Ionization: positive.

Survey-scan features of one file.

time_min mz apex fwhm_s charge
17.15 1046.496 2.9e1 8 -
17.15 934.517 2.8e1 8 -
17.16 142.096 5.1e1 20 -
17.16 575.603 4.4e1 3 -
17.16 980.616 4.4e1 9 1
17.16 558.602 3.7e1 3 -
17.16 950.507 2.9e1 4 -
17.16 1044.498 2.7e1 3 -
17.17 595.473 6.3e1 4 -
17.17 371.309 6.1e1 12 1
17.17 267.265 5.4e1 4 -
17.17 336.256 4.6e1 9 -
17.17 596.471 3.9e1 7 -
17.17 149.023 3.9e1 7 -
17.18 976.547 7.8e1 14 -
17.18 489.351 6.2e1 10 -
17.18 933.524 5.6e1 9 -
17.19 419.309 8.7e1 9 1
17.19 1045.488 5.0e1 14 -
17.19 982.640 3.2e1 6 1
17.19 673.427 2.5e1 11 -
17.20 1043.488 4.6e1 4 -
17.20 893.490 3.9e1 11 -
17.22 587.456 3.7e1 3 -
17.22 234.959 4.1e1 17 -
17.22 910.494 3.7e1 13 -
17.22 440.354 2.6e1 7 -
17.23 849.493 3.9e1 9 -
17.23 229.139 2.5e1 3 -
17.24 182.186 3.9e1 4 -
17.24 570.425 3.6e1 6 -
17.24 337.268 2.9e1 6 -
17.25 770.570 3.2e1 5 -
17.25 484.378 2.7e1 3 -
17.26 489.353 5.8e1 8 -
17.27 796.588 5.6e1 5 1
17.27 1043.472 4.2e1 7 -
17.27 617.509 3.8e1 3 -
17.28 869.435 3.1e1 13 -
17.28 328.256 2.4e1 5 -
17.28 934.508 2.3e1 4 -
17.28 327.247 7.3e1 4 -
17.29 440.344 2.4e1 4 -
17.29 336.250 2.3e1 4 -
17.30 190.958 6.5e1 16 -
17.31 950.494 3.0e1 8 -
17.32 848.495 9.3e1 17 -
17.32 188.958 5.7e1 5 -
17.32 606.284 4.6e1 15 -
17.33 391.283 4.8e1 5 -
17.33 229.137 3.0e1 6 -
17.33 949.488 2.7e1 7 -
17.34 142.097 3.9e1 22 -
17.34 957.601 2.4e1 4 -
17.34 1043.491 2.4e1 4 -
17.36 849.493 4.2e1 8 -
17.36 664.449 3.1e1 4 -
17.36 440.352 2.5e1 10 -
17.37 904.697 2.6e1 4 -
17.38 569.414 4.8e1 5 -
17.38 765.549 3.2e1 5 -
17.39 663.453 6.6e1 4 -
17.39 822.456 3.2e1 6 -
17.39 976.552 2.9e1 5 -
17.40 108.906 1.0e2 48 -
17.40 860.655 3.3e1 5 -
17.40 615.478 3.2e1 4 -
17.41 663.440 5.9e1 4 -
17.41 930.575 3.0e1 3 -
17.41 484.384 2.6e1 11 -
17.42 817.633 3.0e1 5 -
17.42 853.454 2.6e1 7 -
17.43 857.422 7.2e1 2 1
17.43 188.958 4.8e1 5 -
17.43 770.568 4.5e1 4 -
17.43 236.964 4.1e1 7 -
17.43 745.447 2.5e1 5 -
17.44 698.445 7.0e1 4 -
17.44 722.425 4.4e1 3 -
17.44 700.452 5.6e1 3 -
17.44 699.432 3.7e1 3 -
17.44 720.412 3.5e1 4 1
17.45 728.580 5.8e1 4 -
17.45 772.614 4.4e1 3 -
17.46 149.018 2.3e1 5 -
17.47 749.451 5.0e1 2 -
17.47 789.474 3.8e1 8 -
17.48 337.266 5.5e1 6 -
17.48 309.207 4.5e1 6 -
17.48 732.454 3.2e1 5 -
17.48 545.394 2.6e1 5 -
17.49 633.401 7.2e1 4 -
17.49 713.459 4.2e1 4 -
17.49 684.552 3.9e1 3 -
17.49 758.531 2.9e1 5 -
17.49 654.500 2.7e1 4 -
17.50 757.517 7.1e1 3 -
17.50 819.565 6.9e1 4 -
17.50 673.427 5.9e1 5 1
17.50 775.518 5.8e1 4 -
